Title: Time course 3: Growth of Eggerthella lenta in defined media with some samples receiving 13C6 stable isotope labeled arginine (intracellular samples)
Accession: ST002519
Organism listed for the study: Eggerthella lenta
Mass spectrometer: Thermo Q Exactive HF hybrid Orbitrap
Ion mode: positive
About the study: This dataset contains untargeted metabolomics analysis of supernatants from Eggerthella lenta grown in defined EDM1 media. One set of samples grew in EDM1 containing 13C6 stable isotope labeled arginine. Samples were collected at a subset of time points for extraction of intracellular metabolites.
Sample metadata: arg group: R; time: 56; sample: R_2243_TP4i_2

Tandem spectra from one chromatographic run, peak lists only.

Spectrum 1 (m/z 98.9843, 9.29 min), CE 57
98.984 100
99.092 1

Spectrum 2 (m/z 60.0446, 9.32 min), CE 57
60.045 100
57.695 1
56.023 1

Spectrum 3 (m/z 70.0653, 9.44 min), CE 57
70.065 100
68.050 2

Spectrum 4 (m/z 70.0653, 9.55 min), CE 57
70.065 100
68.050 2

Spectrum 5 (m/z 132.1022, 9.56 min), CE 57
70.065 100
116.071 21
86.097 9
115.087 3

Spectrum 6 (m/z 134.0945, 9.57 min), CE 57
71.069 100
70.065 36
117.074 24
116.090 2
116.071 1

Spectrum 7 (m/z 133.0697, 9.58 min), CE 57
70.065 100
116.071 19
115.087 2

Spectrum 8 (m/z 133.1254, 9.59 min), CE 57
70.065 100
116.071 21
115.087 3
71.069 1

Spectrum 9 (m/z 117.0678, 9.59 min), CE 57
71.069 100
70.065 29

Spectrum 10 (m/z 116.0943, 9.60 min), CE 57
70.065 100
71.069 1

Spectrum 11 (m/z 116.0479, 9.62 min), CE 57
70.065 100

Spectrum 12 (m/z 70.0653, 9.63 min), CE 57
70.065 100
68.050 2

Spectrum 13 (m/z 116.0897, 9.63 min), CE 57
70.065 100
71.069 2

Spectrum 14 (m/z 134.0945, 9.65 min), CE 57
71.069 100
70.065 39
117.075 22
116.090 3
116.071 2

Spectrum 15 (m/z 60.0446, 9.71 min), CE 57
60.045 100
60.056 14
60.081 2

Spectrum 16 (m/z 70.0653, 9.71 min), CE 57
70.065 100
68.050 2

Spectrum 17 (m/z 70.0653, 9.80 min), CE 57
70.065 100
68.050 2

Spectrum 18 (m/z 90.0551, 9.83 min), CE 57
72.081 100
90.055 56

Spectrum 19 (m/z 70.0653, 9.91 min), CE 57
70.065 100
68.050 2

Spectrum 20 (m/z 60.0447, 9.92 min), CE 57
60.045 100
55.009 1

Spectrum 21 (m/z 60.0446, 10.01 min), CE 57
60.045 100
60.056 15
60.081 3

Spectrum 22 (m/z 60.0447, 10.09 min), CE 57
60.045 100
60.056 14
60.081 4
60.100 1

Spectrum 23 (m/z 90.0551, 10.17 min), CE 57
72.081 100
90.055 55

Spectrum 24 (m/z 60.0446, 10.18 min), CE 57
60.045 100
60.056 14
60.081 4

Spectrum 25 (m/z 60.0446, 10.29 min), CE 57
60.045 100
60.056 14
60.081 3

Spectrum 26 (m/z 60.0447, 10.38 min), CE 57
60.045 100
53.464 1

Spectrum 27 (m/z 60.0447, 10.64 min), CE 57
60.045 100
60.081 3

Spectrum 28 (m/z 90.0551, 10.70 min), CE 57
72.081 100

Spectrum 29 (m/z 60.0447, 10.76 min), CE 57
60.045 100
60.081 4

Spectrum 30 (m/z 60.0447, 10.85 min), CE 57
60.045 100
60.056 14
60.081 5

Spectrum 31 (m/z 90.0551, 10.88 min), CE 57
72.081 100
90.055 21

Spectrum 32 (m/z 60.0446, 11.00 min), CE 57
60.045 100
60.081 4

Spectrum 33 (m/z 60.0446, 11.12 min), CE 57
60.045 100
60.081 6

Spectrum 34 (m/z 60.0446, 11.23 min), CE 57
60.045 100
60.081 8

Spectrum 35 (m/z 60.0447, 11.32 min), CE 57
60.045 100
60.081 8

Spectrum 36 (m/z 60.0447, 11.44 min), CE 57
60.045 100
60.081 7

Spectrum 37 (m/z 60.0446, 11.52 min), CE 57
60.045 100
60.081 7

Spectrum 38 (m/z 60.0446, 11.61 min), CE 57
60.045 100
60.081 9

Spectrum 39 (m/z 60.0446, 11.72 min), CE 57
60.045 100
60.081 7

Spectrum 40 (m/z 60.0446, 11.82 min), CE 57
60.045 100
60.081 9

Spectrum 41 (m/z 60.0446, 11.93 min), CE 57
60.045 100
51.983 1

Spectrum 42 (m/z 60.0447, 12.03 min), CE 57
60.045 100
60.081 6

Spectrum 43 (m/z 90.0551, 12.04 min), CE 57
72.081 100
90.055 33
